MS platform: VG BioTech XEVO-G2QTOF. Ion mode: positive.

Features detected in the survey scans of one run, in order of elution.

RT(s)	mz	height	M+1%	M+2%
177	776.222	9.6e2	-	-
177	515.192	5.7e2	-	-
177	611.154	1.1e3	19	-
177	466.127	9.6e2	-	-
177	515.116	7.6e2	-	-
178	223.131	7.9e2	-	-
178	223.133	6.5e2	-	-
178	205.122	1.3e3	-	-
178	235.144	1.1e3	-	-
178	692.165	6.3e2	-	-
179	181.085	7.7e2	-	-
179	158.001	5.6e2	-	-
179	205.119	7.7e2	-	-
179	658.156	6.5e2	-	-
180	165.091	5.6e2	-	-
180	660.165	8.4e2	29	-
180	387.198	5.5e2	-	-
180	544.201	8.2e2	-	-
180	265.153	8.2e2	-	-
180	225.147	1.0e3	-	-
181	387.199	6.9e2	-	-
181	130.968	6.2e2	-	-
181	691.181	6.6e2	-	-
181	319.151	5.6e2	-	-
181	493.217	1.3e3	-	-
181	209.153	1.9e3	18	-
182	151.075	1.9e3	-	-
182	319.155	5.9e2	-	-
182	760.225	1.2e3	-	-
182	265.155	7.4e2	-	-
182	443.232	8.5e2	-	-
182	443.225	1.2e3	-	-
182	773.209	6.3e2	-	-
182	156.101	6.3e2	-	-
182	318.154	1.4e3	-	-
183	612.165	1.4e3	-	-
183	197.081	7.4e2	-	-
183	332.208	7.0e2	-	-
183	612.151	7.7e2	-	-
183	339.106	5.8e2	-	-
183	760.232	1.1e3	-	-
183	709.198	7.6e2	-	-
183	144.081	6.8e2	-	-
183	660.169	6.5e2	-	-
183	153.126	6.1e2	-	-
183	165.055	6.6e2	-	-
184	133.101	5.6e2	-	-
184	173.132	1.2e3	20	-
184	760.218	7.5e2	-	-
184	191.143	1.5e3	24	-
184	176.151	8.0e2	-	-
184	400.159	6.8e2	-	-
184	357.113	6.1e2	-	-
184	165.050	7.7e2	-	-
185	658.159	5.4e2	-	-
185	353.196	1.1e3	-	-
185	145.028	5.5e2	-	-
185	165.044	7.2e2	-	-
185	499.199	6.1e2	-	-
185	179.034	5.4e2	-	-
185	1116.193	5.4e2	-	-
185	559.108	1.7e3	49	-
185	612.166	5.8e2	-	-
185	393.058	1.5e3	-	-
186	181.049	7.9e2	-	-
186	354.097	5.6e2	-	-
186	357.108	9.7e2	-	-
186	398.204	6.5e2	-	-
186	353.193	8.1e2	-	-
186	158.958	6.5e2	-	-
187	498.198	1.4e3	33	-
187	225.149	5.7e2	-	-
187	709.201	5.7e2	-	-
187	361.096	6.4e2	-	-
189	427.160	6.7e2	-	-
189	295.108	6.7e2	-	-
189	426.236	7.8e2	-	-
189	427.150	5.6e2	-	-
189	595.168	1.9e3	24	-
189	419.132	8.3e2	-	-
189	398.204	8.3e2	-	-
189	475.259	9.6e2	-	-
189	209.151	5.4e2	-	-
189	450.111	8.5e2	-	-
189	211.097	6.3e2	-	-
190	787.217	6.3e2	-	-
190	787.233	5.4e2	-	-
190	668.221	6.2e2	-	-
191	318.138	8.0e2	-	-
191	430.172	7.1e2	-	-
191	227.165	1.1e3	-	-
191	402.186	7.9e2	-	-
191	209.153	1.2e3	-	-
191	655.270	6.6e2	59	-
191	362.124	9.4e2	-	-
192	654.260	1.9e3	-	-
192	472.241	6.4e2	-	-
192	788.228	5.5e2	-	-
193	787.227	1.7e3	39	-
193	362.126	7.4e2	-	-
